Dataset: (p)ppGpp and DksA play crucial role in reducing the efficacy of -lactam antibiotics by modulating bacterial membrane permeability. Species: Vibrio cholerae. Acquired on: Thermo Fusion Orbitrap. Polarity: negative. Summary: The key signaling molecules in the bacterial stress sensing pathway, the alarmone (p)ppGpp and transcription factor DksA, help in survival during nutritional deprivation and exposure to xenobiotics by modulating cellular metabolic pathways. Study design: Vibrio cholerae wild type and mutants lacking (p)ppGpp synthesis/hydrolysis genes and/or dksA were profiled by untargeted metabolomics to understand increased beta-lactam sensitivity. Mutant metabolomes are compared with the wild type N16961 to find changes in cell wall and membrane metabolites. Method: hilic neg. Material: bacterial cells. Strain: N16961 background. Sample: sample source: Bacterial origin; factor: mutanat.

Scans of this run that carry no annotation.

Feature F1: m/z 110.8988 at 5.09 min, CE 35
| m/z | rel. int. |
|---|---|
| 73.8288 | 100 |
| 86.4528 | 68 |
| 92.4054 | 74 |
| 94.8203 | 71 |
| 104.6690 | 80 |

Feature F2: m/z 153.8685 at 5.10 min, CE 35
| m/z | rel. int. |
|---|---|
| 54.9488 | 20 |
| 149.9864 | 22 |
| 150.0006 | 22 |
| 153.8684 | 100 |

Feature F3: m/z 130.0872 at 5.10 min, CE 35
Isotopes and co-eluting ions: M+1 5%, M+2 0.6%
| m/z | rel. int. |
|---|---|
| 50.9857 | 3 |
| 51.9746 | 3 |
| 52.3402 | 3 |
| 65.2569 | 3 |
| 66.5487 | 4 |
| 69.6203 | 3 |
| 86.7110 | 3 |
| 130.0868 | 100 |

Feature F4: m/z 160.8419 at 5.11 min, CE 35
| m/z | rel. int. |
|---|---|
| 59.0134 | 10 |
| 101.0602 | 6 |
| 131.8266 | 6 |
| 160.8416 | 100 |

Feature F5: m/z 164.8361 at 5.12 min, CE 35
| m/z | rel. int. |
|---|---|
| 50.0638 | 5 |
| 75.0957 | 5 |
| 121.0285 | 8 |
| 164.8374 | 100 |

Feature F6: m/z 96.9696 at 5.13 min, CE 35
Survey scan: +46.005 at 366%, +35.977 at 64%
| m/z | rel. int. |
|---|---|
| 53.2074 | 18 |
| 55.3810 | 16 |
| 55.4479 | 15 |
| 60.9928 | 100 |
| 65.3654 | 17 |
| 68.9524 | 17 |
| 69.4644 | 22 |
| 90.7060 | 17 |

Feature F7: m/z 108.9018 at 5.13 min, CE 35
| m/z | rel. int. |
|---|---|
| 62.3769 | 88 |
| 65.1807 | 100 |
| 70.2151 | 79 |
| 72.3772 | 88 |
| 72.3797 | 73 |
| 82.9646 | 77 |
| 86.8463 | 76 |
| 103.3062 | 90 |

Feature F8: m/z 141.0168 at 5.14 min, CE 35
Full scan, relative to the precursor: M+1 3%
| m/z | rel. int. |
|---|---|
| 57.9921 | 1 |
| 59.0135 | 100 |

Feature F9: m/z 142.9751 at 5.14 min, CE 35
| m/z | rel. int. |
|---|---|
| 59.0135 | 100 |
| 61.3523 | 1 |
| 64.6898 | 1 |
| 65.7534 | 1 |
| 75.0783 | 1 |

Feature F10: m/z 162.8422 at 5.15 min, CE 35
| m/z | rel. int. |
|---|---|
| 59.0596 | 6 |
| 61.9877 | 6 |
| 66.0113 | 5 |
| 72.0442 | 6 |
| 82.0993 | 6 |
| 162.8385 | 100 |

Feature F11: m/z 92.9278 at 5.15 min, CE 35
| m/z | rel. int. |
|---|---|
| 51.6713 | 37 |
| 53.9582 | 43 |
| 55.4045 | 38 |
| 55.6702 | 38 |
| 58.7639 | 42 |
| 59.0133 | 68 |
| 63.1244 | 47 |
| 65.0140 | 100 |
| 89.6872 | 38 |
| 90.6953 | 39 |

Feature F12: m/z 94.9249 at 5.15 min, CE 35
| m/z | rel. int. |
|---|---|
| 50.7552 | 88 |
| 60.0864 | 100 |
| 72.4171 | 93 |

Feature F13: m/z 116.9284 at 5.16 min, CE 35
| m/z | rel. int. |
|---|---|
| 59.0134 | 2 |
| 73.0291 | 100 |
| 99.0083 | 6 |
| 99.9253 | 4 |
| 116.9281 | 3 |

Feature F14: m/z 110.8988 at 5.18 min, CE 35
| m/z | rel. int. |
|---|---|
| 75.9560 | 93 |
| 76.0026 | 100 |
| 89.8799 | 89 |

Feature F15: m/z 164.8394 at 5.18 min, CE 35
| m/z | rel. int. |
|---|---|
| 58.1357 | 11 |
| 82.9475 | 9 |
| 121.0288 | 28 |
| 123.4279 | 14 |
| 164.8365 | 100 |

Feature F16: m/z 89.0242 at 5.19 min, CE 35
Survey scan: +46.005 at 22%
| m/z | rel. int. |
|---|---|
| 56.4527 | 49 |
| 62.3608 | 41 |
| 63.1521 | 47 |
| 65.5566 | 45 |
| 73.8751 | 39 |
| 81.0954 | 49 |
| 89.0240 | 100 |

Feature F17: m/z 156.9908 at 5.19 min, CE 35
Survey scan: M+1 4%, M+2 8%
| m/z | rel. int. |
|---|---|
| 59.0135 | 100 |

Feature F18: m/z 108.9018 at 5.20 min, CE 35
| m/z | rel. int. |
|---|---|
| 56.5528 | 94 |
| 59.2047 | 100 |
| 68.5227 | 94 |
| 83.1926 | 82 |
| 94.8238 | 86 |
| 95.1433 | 90 |

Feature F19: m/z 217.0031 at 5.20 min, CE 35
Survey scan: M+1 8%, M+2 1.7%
| m/z | rel. int. |
|---|---|
| 59.0135 | 100 |
| 77.0868 | 4 |
| 174.9919 | 33 |
| 187.1087 | 5 |
| 217.0024 | 7 |

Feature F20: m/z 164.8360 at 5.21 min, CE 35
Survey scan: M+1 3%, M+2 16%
| m/z | rel. int. |
|---|---|
| 51.1130 | 16 |
| 75.4705 | 15 |
| 83.6617 | 16 |
| 89.2330 | 16 |
| 90.1154 | 17 |
| 121.0291 | 19 |
| 121.3426 | 13 |
| 164.8353 | 100 |

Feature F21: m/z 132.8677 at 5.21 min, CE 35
| m/z | rel. int. |
|---|---|
| 59.0135 | 100 |
| 72.9204 | 13 |
| 78.9585 | 28 |
| 110.8825 | 13 |
| 117.8563 | 14 |
| 132.8673 | 33 |

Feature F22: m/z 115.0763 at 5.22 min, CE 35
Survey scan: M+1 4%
| m/z | rel. int. |
|---|---|
| 79.8690 | 79 |
| 115.0760 | 100 |

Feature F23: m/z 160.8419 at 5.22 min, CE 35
| m/z | rel. int. |
|---|---|
| 59.0134 | 8 |
| 60.0167 | 7 |
| 97.9691 | 5 |
| 99.0731 | 5 |
| 160.8416 | 100 |

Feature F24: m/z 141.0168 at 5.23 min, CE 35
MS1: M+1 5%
| m/z | rel. int. |
|---|---|
| 59.0135 | 100 |

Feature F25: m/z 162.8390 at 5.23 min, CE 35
| m/z | rel. int. |
|---|---|
| 52.6412 | 4 |
| 55.1743 | 4 |
| 68.5378 | 5 |
| 69.7195 | 4 |
| 85.5409 | 4 |
| 101.3978 | 5 |
| 120.5915 | 4 |
| 162.8384 | 100 |

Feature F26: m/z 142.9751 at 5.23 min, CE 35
| m/z | rel. int. |
|---|---|
| 53.0567 | 1 |
| 59.0135 | 100 |

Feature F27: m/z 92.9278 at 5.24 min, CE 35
| m/z | rel. int. |
|---|---|
| 59.0134 | 100 |
| 61.0718 | 43 |
| 65.0140 | 93 |
| 80.0178 | 49 |

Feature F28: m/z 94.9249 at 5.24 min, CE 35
| m/z | rel. int. |
|---|---|
| 57.9080 | 87 |
| 59.1936 | 94 |
| 60.6482 | 100 |
| 65.2159 | 81 |
| 83.7664 | 78 |
| 94.9248 | 96 |

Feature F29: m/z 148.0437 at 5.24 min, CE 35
| m/z | rel. int. |
|---|---|
| 66.9068 | 91 |
| 71.2686 | 96 |
| 77.7464 | 94 |
| 78.6773 | 87 |
| 124.6384 | 100 |

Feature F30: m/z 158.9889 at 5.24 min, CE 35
| m/z | rel. int. |
|---|---|
| 59.0135 | 100 |
| 60.0167 | 2 |
| 61.0175 | 5 |
| 116.9281 | 2 |

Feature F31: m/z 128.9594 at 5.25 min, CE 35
| m/z | rel. int. |
|---|---|
| 55.0650 | 83 |
| 84.0511 | 100 |
| 119.9947 | 91 |

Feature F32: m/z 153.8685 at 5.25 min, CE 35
| m/z | rel. int. |
|---|---|
| 66.9005 | 28 |
| 85.9726 | 28 |
| 149.9917 | 40 |
| 149.9985 | 49 |
| 150.0120 | 32 |
| 153.8680 | 100 |

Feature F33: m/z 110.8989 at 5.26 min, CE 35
| m/z | rel. int. |
|---|---|
| 69.7677 | 66 |
| 78.4758 | 68 |
| 96.3011 | 65 |
| 110.8986 | 100 |

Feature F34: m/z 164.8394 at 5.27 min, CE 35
| m/z | rel. int. |
|---|---|
| 77.8727 | 14 |
| 101.8496 | 13 |
| 116.1058 | 13 |
| 121.0289 | 28 |
| 164.8362 | 100 |

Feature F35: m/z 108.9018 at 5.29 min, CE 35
| m/z | rel. int. |
|---|---|
| 70.9735 | 65 |
| 85.0390 | 76 |
| 96.1265 | 79 |
| 108.9016 | 100 |

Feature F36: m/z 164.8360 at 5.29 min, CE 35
| m/z | rel. int. |
|---|---|
| 55.6871 | 11 |
| 56.7557 | 10 |
| 57.5680 | 11 |
| 57.6792 | 10 |
| 75.8454 | 12 |
| 76.4310 | 10 |
| 95.7256 | 10 |
| 137.7123 | 10 |
| 138.2758 | 9 |
| 157.6767 | 10 |
| 164.8355 | 100 |

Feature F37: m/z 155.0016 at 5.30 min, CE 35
| m/z | rel. int. |
|---|---|
| 59.0135 | 100 |
| 76.9695 | 2 |

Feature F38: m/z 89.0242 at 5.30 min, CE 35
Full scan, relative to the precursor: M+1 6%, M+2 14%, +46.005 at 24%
| m/z | rel. int. |
|---|---|
| 65.8008 | 30 |
| 78.0737 | 31 |
| 89.0239 | 100 |

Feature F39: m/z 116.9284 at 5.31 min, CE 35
| m/z | rel. int. |
|---|---|
| 59.0133 | 4 |
| 73.0291 | 100 |
| 99.0083 | 7 |
| 99.9253 | 6 |
| 116.9279 | 4 |

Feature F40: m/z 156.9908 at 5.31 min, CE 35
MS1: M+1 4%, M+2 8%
| m/z | rel. int. |
|---|---|
| 59.0135 | 100 |

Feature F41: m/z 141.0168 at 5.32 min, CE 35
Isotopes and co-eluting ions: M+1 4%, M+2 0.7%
| m/z | rel. int. |
|---|---|
| 59.0135 | 100 |

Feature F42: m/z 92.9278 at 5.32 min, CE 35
| m/z | rel. int. |
|---|---|
| 56.4289 | 43 |
| 56.5408 | 50 |
| 59.0133 | 76 |
| 63.8117 | 55 |
| 65.0139 | 100 |
| 65.3265 | 48 |
| 72.0805 | 45 |

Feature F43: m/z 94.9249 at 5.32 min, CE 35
| m/z | rel. int. |
|---|---|
| 58.6403 | 100 |
| 69.0967 | 95 |
| 75.4934 | 86 |
| 80.8502 | 86 |
| 81.7408 | 91 |
| 81.7742 | 82 |
| 82.8035 | 83 |

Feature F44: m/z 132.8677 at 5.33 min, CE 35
| m/z | rel. int. |
|---|---|
| 59.0135 | 100 |
| 87.9673 | 18 |
| 132.8673 | 57 |

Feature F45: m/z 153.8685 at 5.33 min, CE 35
| m/z | rel. int. |
|---|---|
| 57.4653 | 16 |
| 63.2865 | 14 |
| 84.1513 | 16 |
| 88.1962 | 15 |
| 91.5736 | 15 |
| 118.8994 | 17 |
| 126.0943 | 16 |
| 135.2070 | 19 |
| 153.8680 | 100 |

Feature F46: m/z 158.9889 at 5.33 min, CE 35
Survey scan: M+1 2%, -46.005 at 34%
| m/z | rel. int. |
|---|---|
| 59.0135 | 100 |
| 60.0167 | 2 |
| 61.0177 | 3 |
| 69.9360 | 2 |
| 124.8427 | 2 |

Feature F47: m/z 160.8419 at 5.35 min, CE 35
| m/z | rel. int. |
|---|---|
| 59.0135 | 7 |
| 61.9878 | 5 |
| 64.9912 | 3 |
| 65.9283 | 3 |
| 160.8417 | 100 |

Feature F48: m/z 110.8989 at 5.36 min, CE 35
| m/z | rel. int. |
|---|---|
| 50.9055 | 83 |
| 52.4363 | 95 |
| 59.2974 | 86 |
| 87.4985 | 80 |
| 87.9834 | 78 |
| 91.0831 | 80 |
| 95.8159 | 100 |

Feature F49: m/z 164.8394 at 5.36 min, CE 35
| m/z | rel. int. |
|---|---|
| 75.9428 | 12 |
| 121.0289 | 25 |
| 154.9301 | 13 |
| 164.8356 | 100 |

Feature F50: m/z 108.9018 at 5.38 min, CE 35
| m/z | rel. int. |
|---|---|
| 51.5635 | 89 |
| 53.8441 | 100 |
| 59.2580 | 84 |
| 62.5314 | 82 |
| 90.8629 | 88 |

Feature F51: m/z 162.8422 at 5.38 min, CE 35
| m/z | rel. int. |
|---|---|
| 66.8788 | 6 |
| 119.7397 | 7 |
| 127.4863 | 6 |
| 162.8386 | 100 |

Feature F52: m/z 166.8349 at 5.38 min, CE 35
| m/z | rel. int. |
|---|---|
| 92.9275 | 36 |
| 148.9722 | 24 |
| 158.8995 | 21 |
| 166.8345 | 100 |

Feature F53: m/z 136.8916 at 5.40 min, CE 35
| m/z | rel. int. |
|---|---|
| 85.9607 | 8 |
| 93.0340 | 18 |
| 99.9253 | 42 |
| 136.8913 | 100 |

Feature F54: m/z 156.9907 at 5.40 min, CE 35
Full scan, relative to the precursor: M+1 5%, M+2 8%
| m/z | rel. int. |
|---|---|
| 59.0135 | 100 |

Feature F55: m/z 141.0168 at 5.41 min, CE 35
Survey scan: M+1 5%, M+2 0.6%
| m/z | rel. int. |
|---|---|
| 59.0135 | 100 |

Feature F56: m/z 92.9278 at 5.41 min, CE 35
| m/z | rel. int. |
|---|---|
| 55.5978 | 45 |
| 59.0135 | 56 |
| 65.0140 | 100 |
| 66.5119 | 35 |
| 73.7614 | 45 |
| 81.1715 | 37 |

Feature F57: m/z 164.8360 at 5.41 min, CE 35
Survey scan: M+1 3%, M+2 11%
| m/z | rel. int. |
|---|---|
| 70.9010 | 8 |
| 121.0288 | 30 |
| 143.9707 | 9 |
| 164.8355 | 100 |

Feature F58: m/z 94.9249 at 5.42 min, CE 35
| m/z | rel. int. |
|---|---|
| 53.1004 | 88 |
| 55.4979 | 92 |
| 55.7734 | 100 |
| 66.2259 | 86 |
| 70.2231 | 95 |
| 71.8904 | 81 |
| 86.2711 | 82 |
| 87.8169 | 91 |
| 90.4695 | 73 |
| 90.8456 | 84 |
| 91.4555 | 97 |
| 92.6023 | 81 |

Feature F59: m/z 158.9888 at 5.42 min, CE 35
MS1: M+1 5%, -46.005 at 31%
| m/z | rel. int. |
|---|---|
| 59.0135 | 100 |
| 60.0167 | 3 |
| 61.0176 | 5 |
| 103.8978 | 1 |

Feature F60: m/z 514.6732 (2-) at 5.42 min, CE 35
| m/z | rel. int. |
|---|---|
| 78.9587 | 100 |
| 96.9691 | 7 |
| 134.0468 | 34 |
| 158.9249 | 11 |
| 174.9800 | 4 |
| 211.0009 | 8 |
| 272.9560 | 9 |
| 339.0780 | 10 |
| 346.0555 | 5 |
| 357.0897 | 6 |
| 382.5495 | 7 |
| 383.0512 | 4 |
| 408.0115 | 6 |
| 447.1464 | 5 |
| 477.1724 | 13 |
| 478.1759 | 7 |
| 514.6724 | 8 |
| 686.1417 | 3 |

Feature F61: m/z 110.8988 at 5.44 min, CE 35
| m/z | rel. int. |
|---|---|
| 53.5024 | 100 |
| 59.8527 | 88 |
| 70.5950 | 90 |
| 76.1250 | 91 |
| 83.6413 | 83 |

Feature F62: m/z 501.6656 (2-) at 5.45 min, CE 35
| m/z | rel. int. |
|---|---|
| 78.9587 | 100 |
| 96.9693 | 6 |
| 134.0468 | 34 |
| 158.9250 | 10 |
| 174.9795 | 3 |
| 211.0011 | 6 |
| 272.9563 | 6 |
| 315.0222 | 3 |
| 339.0782 | 10 |
| 357.0882 | 5 |
| 382.5495 | 7 |
| 383.0511 | 4 |
| 408.0112 | 5 |
| 434.1373 | 4 |
| 501.6636 | 7 |
| 686.1407 | 4 |
| 687.1432 | 3 |
| 924.3749 | 7 |

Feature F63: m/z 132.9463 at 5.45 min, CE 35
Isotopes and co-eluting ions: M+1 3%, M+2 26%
| m/z | rel. int. |
|---|---|
| 59.0135 | 100 |
| 61.6940 | 20 |
| 63.2395 | 19 |
| 85.6402 | 20 |

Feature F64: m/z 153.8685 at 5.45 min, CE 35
| m/z | rel. int. |
|---|---|
| 52.6239 | 17 |
| 77.9499 | 16 |
| 88.4377 | 17 |
| 89.5002 | 15 |
| 100.5682 | 18 |
| 100.7573 | 17 |
| 101.6038 | 17 |
| 129.2022 | 15 |
| 153.8678 | 100 |

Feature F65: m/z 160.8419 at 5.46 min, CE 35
| m/z | rel. int. |
|---|---|
| 59.0134 | 7 |
| 67.0774 | 4 |
| 85.0837 | 3 |
| 160.8416 | 100 |

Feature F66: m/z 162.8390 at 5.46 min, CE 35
| m/z | rel. int. |
|---|---|
| 50.2574 | 4 |
| 58.6717 | 4 |
| 58.8544 | 4 |
| 59.8578 | 5 |
| 61.9877 | 5 |
| 78.4309 | 4 |
| 95.1761 | 4 |
| 111.6857 | 4 |
| 124.4405 | 4 |
| 151.7351 | 6 |
| 153.2543 | 5 |
| 162.8385 | 100 |

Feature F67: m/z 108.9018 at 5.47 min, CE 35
| m/z | rel. int. |
|---|---|
| 61.0016 | 100 |
| 70.3684 | 98 |
| 70.5444 | 88 |
| 79.4033 | 93 |
| 90.1847 | 85 |

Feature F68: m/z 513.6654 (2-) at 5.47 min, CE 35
| m/z | rel. int. |
|---|---|
| 78.9587 | 100 |
| 96.9691 | 5 |
| 134.0468 | 35 |
| 158.9253 | 14 |
| 173.5441 | 8 |
| 211.0014 | 6 |
| 272.9574 | 4 |
| 274.0929 | 5 |
| 315.0226 | 8 |
| 339.0788 | 14 |
| 346.0550 | 6 |
| 357.0879 | 6 |
| 382.5484 | 17 |
| 408.0112 | 7 |
| 419.0464 | 4 |
| 477.1720 | 60 |
| 478.1750 | 11 |
| 686.1403 | 9 |

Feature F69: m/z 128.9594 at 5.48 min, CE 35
| m/z | rel. int. |
|---|---|
| 50.9241 | 77 |
| 57.0341 | 100 |
| 59.0134 | 90 |
| 110.9420 | 75 |

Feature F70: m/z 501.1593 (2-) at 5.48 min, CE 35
| m/z | rel. int. |
|---|---|
| 78.9587 | 100 |
| 96.9692 | 7 |
| 134.0468 | 31 |
| 158.9248 | 9 |
| 174.9797 | 3 |
| 211.0009 | 6 |
| 272.9571 | 5 |
| 315.0224 | 4 |
| 339.0778 | 13 |
| 346.0557 | 3 |
| 357.0883 | 5 |
| 382.5494 | 10 |
| 408.0111 | 8 |
| 419.0438 | 4 |
| 434.1365 | 3 |
| 686.1414 | 5 |
| 922.3558 | 3 |
| 924.3668 | 3 |

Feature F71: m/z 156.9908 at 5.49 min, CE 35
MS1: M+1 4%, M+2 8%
| m/z | rel. int. |
|---|---|
| 59.0135 | 100 |

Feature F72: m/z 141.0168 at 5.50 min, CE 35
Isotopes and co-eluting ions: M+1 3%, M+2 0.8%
| m/z | rel. int. |
|---|---|
| 59.0135 | 100 |

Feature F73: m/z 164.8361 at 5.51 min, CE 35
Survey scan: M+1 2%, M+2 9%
| m/z | rel. int. |
|---|---|
| 77.8911 | 11 |
| 111.1079 | 11 |
| 121.0290 | 37 |
| 147.0446 | 12 |
| 164.8357 | 100 |

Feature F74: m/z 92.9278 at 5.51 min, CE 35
| m/z | rel. int. |
|---|---|
| 59.0134 | 75 |
| 64.0062 | 47 |
| 64.9585 | 48 |
| 65.0140 | 100 |
